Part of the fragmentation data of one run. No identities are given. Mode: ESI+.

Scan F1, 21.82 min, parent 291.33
247.183 100, 146.980 33, 165.102 16, 85.057 8, 121.061 6, 119.001 5, 129.097 3

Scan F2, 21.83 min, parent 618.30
292.201 100, 291.211 81, 336.214 57, 492.277 56, 574.383 49, 248.171 38, 335.186 33, 530.349 32, 299.185 25, 318.232 23, 491.262 23, 247.260 23, 177.107 19, 235.091 17, 279.226 16, 529.405 14, 265.017 14, 280.200 13, 486.340 12, 178.099 12, 300.157 11, 309.067 11, 360.233 11, 317.106 10, 236.147 10, 221.133 9, 262.258 9, 191.108 9

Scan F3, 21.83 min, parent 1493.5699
1457.754 100, 1474.662 92, 1270.349 52, 1461.463 43, 1431.351 41, 1462.732 40, 1476.074 36, 613.420 35, 1445.469 35, 1363.768 35, 1193.917 32, 1475.434 32, 1437.930 30, 1426.101 29, 1105.911 29, 1194.734 27, 928.698 27, 1215.789 23, 853.658 22, 589.216 21, 1472.585 21, 614.364 20, 1397.746 20, 1455.716 20, 1465.661 20, 1473.316 20, 1342.693 19, 1299.177 19

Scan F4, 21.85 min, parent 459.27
177.098 100, 132.979 71, 415.258 63, 371.199 62, 265.130 43, 221.117 32, 309.191 26, 353.195 20, 441.338 19, 239.023 14, 327.190 13, 175.062 13, 397.235 11, 283.236 10, 223.078 7, 179.058 5, 267.206 5

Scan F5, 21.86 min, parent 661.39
291.293 100, 535.279 65, 617.432 25, 573.323 23, 335.227 20, 425.193 18, 235.139 16, 469.138 12, 299.288 11, 605.554 11, 353.040 10, 309.145 10, 447.230 10, 529.325 10, 555.360 9, 467.358 9, 209.182 7, 319.374 7, 544.092 7, 485.384 7, 385.162 6, 323.153 6, 361.393 6, 255.167 6, 423.262 5, 491.311 5, 379.169 5, 405.379 5

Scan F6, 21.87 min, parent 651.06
558.037 100, 354.057 34, 557.196 33, 473.909 30, 531.116 27, 632.278 22, 465.124 13, 355.153 8, 371.819 6, 633.333 4, 530.070 4

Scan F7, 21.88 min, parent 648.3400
631.332 100, 530.055 77, 354.055 73, 621.258 13, 371.783 11, 632.349 7, 305.208 6, 349.244 5, 415.329 5, 437.157 5, 587.340 4, 410.031 4, 416.242 4, 491.348 4, 554.213 4, 607.184 3, 543.349 3

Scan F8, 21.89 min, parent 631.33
305.331 100, 349.266 57, 491.295 52, 587.259 34, 261.209 33, 543.385 30, 235.127 25, 177.093 16, 299.176 16, 613.114 14, 279.221 13, 403.219 10, 309.195 10, 191.004 9, 209.214 9, 331.310 9, 287.005 9, 447.322 9, 221.012 8, 255.141 8, 499.193 7, 303.162 7, 193.041 7, 264.953 6, 219.164 6, 315.087 6, 211.040 6, 439.338 5

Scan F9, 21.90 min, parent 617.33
291.257 100, 335.232 55, 491.224 44, 573.334 31, 529.370 22, 299.226 19, 317.183 17, 177.053 17, 235.070 15, 221.144 14, 309.124 13, 265.117 12, 279.170 11, 403.258 10, 190.948 9, 273.153 9, 305.209 9, 315.163 8, 387.169 7, 359.206 7, 255.127 7, 175.121 7, 323.359 6, 485.254 6, 261.084 6, 397.006 6, 598.970 6, 447.207 6

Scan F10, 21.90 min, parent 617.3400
291.214 100, 335.242 51, 491.275 49, 573.301 34, 529.335 30, 247.174 21, 599.206 19, 299.098 16, 279.171 16, 177.108 15, 265.090 15, 309.161 15, 317.290 15, 235.140 10, 221.094 10, 403.201 10, 485.348 9, 359.271 9, 586.434 9, 289.336 9, 209.074 8, 211.214 7, 305.217 7, 175.049 6, 255.203 6, 422.953 6, 587.434 5, 447.268 5

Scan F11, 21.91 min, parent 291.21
247.265 100, 147.002 30, 165.051 24, 84.957 10, 121.068 7

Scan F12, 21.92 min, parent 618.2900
292.182 100, 291.239 94, 530.253 70, 336.214 66, 492.247 56, 574.331 52, 335.068 32, 247.257 31, 491.237 29, 318.247 28, 248.107 24, 317.230 22, 279.237 22, 290.328 21, 235.162 21, 299.237 21, 448.189 18, 309.063 18, 177.076 18, 300.133 17, 280.176 17, 221.200 17, 265.177 15, 310.208 15, 403.319 13, 360.253 13, 486.360 13, 222.122 12

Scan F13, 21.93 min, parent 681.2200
662.387 100, 663.358 91, 661.786 10, 536.290 5, 664.333 3, 291.220 3

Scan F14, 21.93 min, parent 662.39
292.350 100, 536.319 93, 291.299 84, 535.314 56, 605.409 56, 618.074 55, 556.232 40, 336.104 35, 309.231 34, 264.968 28, 618.676 27, 606.393 25, 574.437 23, 530.239 22, 549.431 21, 235.067 20, 334.967 20, 362.364 17, 310.224 15, 255.124 15, 468.098 15, 442.265 14, 470.271 12, 221.138 12, 423.361 12, 426.400 11, 404.361 11, 447.714 11

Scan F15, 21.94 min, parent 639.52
553.385 100, 513.284 45, 621.283 40, 375.259 25, 554.386 20, 391.337 12, 287.228 11, 514.430 9, 331.194 9, 271.098 8, 419.301 7, 567.425 6, 347.306 6, 518.250 5, 303.282 5, 622.495 5, 243.166 4, 519.302 4, 603.523 4, 376.360 4, 517.287 3, 568.404 3, 315.363 3

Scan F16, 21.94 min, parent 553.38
375.286 100, 287.240 54, 391.272 53, 243.172 50, 271.192 43, 331.201 30, 347.189 30, 393.355 27, 303.177 26, 458.763 20, 288.312 19, 376.184 19, 392.306 13, 155.010 12, 419.228 12, 481.668 12, 183.035 9, 315.331 8, 213.129 8, 317.339 5, 420.168 5, 200.212 4, 459.494 4, 494.337 4, 170.871 4, 214.907 3

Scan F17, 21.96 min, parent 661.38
291.225 100, 535.262 50, 617.394 29, 335.137 21, 299.266 19, 573.361 18, 605.402 13, 309.134 11, 555.394 11, 425.226 10, 235.148 9, 255.058 8, 397.267 8, 219.089 7, 361.403 6, 642.480 6, 549.283 6, 363.052 5, 265.043 5, 441.262 5, 449.254 5, 647.343 5, 378.841 5, 529.400 5, 381.214 4, 343.367 4, 307.059 4, 220.988 4

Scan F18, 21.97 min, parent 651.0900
558.001 100, 557.193 53, 531.116 36, 354.079 36, 473.867 30, 632.295 26, 465.119 13, 355.052 9, 530.089 6, 633.294 6, 371.867 5, 622.085 5, 532.201 4

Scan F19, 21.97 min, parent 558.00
465.009 100, 438.045 27, 439.129 11, 437.272 3

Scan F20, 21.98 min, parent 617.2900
291.284 100, 491.297 65, 335.176 57, 573.423 39, 529.357 38, 247.305 32, 299.267 27, 235.064 19, 317.269 19, 279.102 18, 309.109 17, 403.103 17, 255.257 15, 175.095 11, 265.169 11, 177.071 11, 485.367 10, 289.199 10, 191.055 9, 305.207 9, 211.042 9, 397.307 8, 441.216 7, 425.136 7, 447.453 7, 598.975 7, 209.084 6, 261.061 6

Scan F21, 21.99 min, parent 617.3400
291.226 100, 491.264 49, 335.152 48, 573.277 37, 529.371 30, 247.188 22, 299.246 19, 235.149 15, 265.128 14, 177.123 13, 599.321 13, 221.131 13, 279.120 12, 317.264 12, 309.125 12, 289.261 8, 403.309 8, 273.233 7, 586.378 7, 209.127 7, 191.120 7, 447.200 6, 485.416 6, 255.179 6, 217.087 6, 271.148 6, 175.022 5, 359.308 5

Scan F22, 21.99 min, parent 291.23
247.256 100, 147.070 38, 164.929 15, 85.053 7, 163.037 5, 119.039 3

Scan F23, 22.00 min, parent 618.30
292.296 100, 574.190 79, 291.306 60, 492.299 54, 336.286 50, 335.069 36, 248.282 29, 247.253 28, 530.433 28, 177.156 19, 491.245 19, 299.192 18, 318.367 16, 300.194 16, 529.774 15, 309.133 12, 174.971 11, 265.141 11, 279.225 11, 221.148 10, 280.148 9, 235.070 9, 290.207 9, 310.132 9, 485.912 9, 191.152 9, 209.232 8, 235.934 8

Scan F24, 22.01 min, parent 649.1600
530.016 100, 631.322 97, 354.068 90, 632.331 36, 531.155 17, 621.161 16, 371.836 14, 355.102 10, 416.295 7, 607.211 5, 437.044 5, 305.208 5, 622.220 5, 349.301 4, 415.231 4, 410.145 4, 543.373 4, 233.081 4, 606.188 3, 340.134 3

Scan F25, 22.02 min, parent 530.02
354.036 100, 437.056 34, 410.141 25, 371.916 17, 355.099 13, 438.037 4

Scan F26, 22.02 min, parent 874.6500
546.402 100, 564.429 90, 544.378 76, 562.449 37, 547.436 29, 565.465 26, 545.410 25, 502.552 16, 252.122 13, 500.447 12, 563.588 12, 812.722 9, 503.495 7, 575.505 6, 601.623 6, 813.796 6, 482.504 5, 484.424 5, 857.855 4, 855.484 4, 501.594 3, 856.911 3

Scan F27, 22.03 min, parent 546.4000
502.463 100, 484.419 23, 503.551 21, 234.083 15, 501.454 14, 485.437 8, 216.134 5, 190.160 4, 483.411 3

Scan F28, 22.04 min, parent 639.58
553.357 100, 513.326 39, 621.336 33, 554.446 25, 375.242 21, 287.157 12, 391.269 11, 567.401 9, 514.353 9, 271.175 7, 243.220 7, 622.334 7, 419.324 6, 518.239 6, 199.020 6, 331.218 5, 315.305 5, 620.350 5, 376.228 4, 303.253 4, 347.340 4, 595.315 3, 581.508 3, 568.415 3

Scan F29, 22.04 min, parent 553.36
375.222 100, 419.348 74, 215.241 48, 271.200 47, 287.144 46, 391.260 41, 199.087 29, 393.278 26, 315.336 22, 510.304 22, 227.190 18, 463.946 17, 301.241 15, 171.186 14, 243.097 13, 228.167 12, 331.228 11, 213.175 11, 200.154 9, 185.143 8, 183.999 8, 493.378 7, 392.259 5, 172.145 4, 183.152 4, 348.052 3

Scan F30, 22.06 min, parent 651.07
558.099 100, 557.069 46, 531.082 31, 354.049 30, 632.338 27, 473.812 22, 355.145 11, 465.020 11, 530.031 6, 633.424 6, 532.069 5, 371.868 4, 622.154 4

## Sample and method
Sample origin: Pelagomonas sp.
Acquired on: LTQ XL
Preparation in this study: Total lipid extracts of phytoplankton cultures analysed by LC-MS on an LTQ XL in positive ion mode.
Sample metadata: medium: iron-free medium; strain: CCMP1756; method: LTQ XL, positive mode; extract: total lipid extract
Title: Eukaryotic marine phytoplankton cultures total lipid extracts positive mode
Accession: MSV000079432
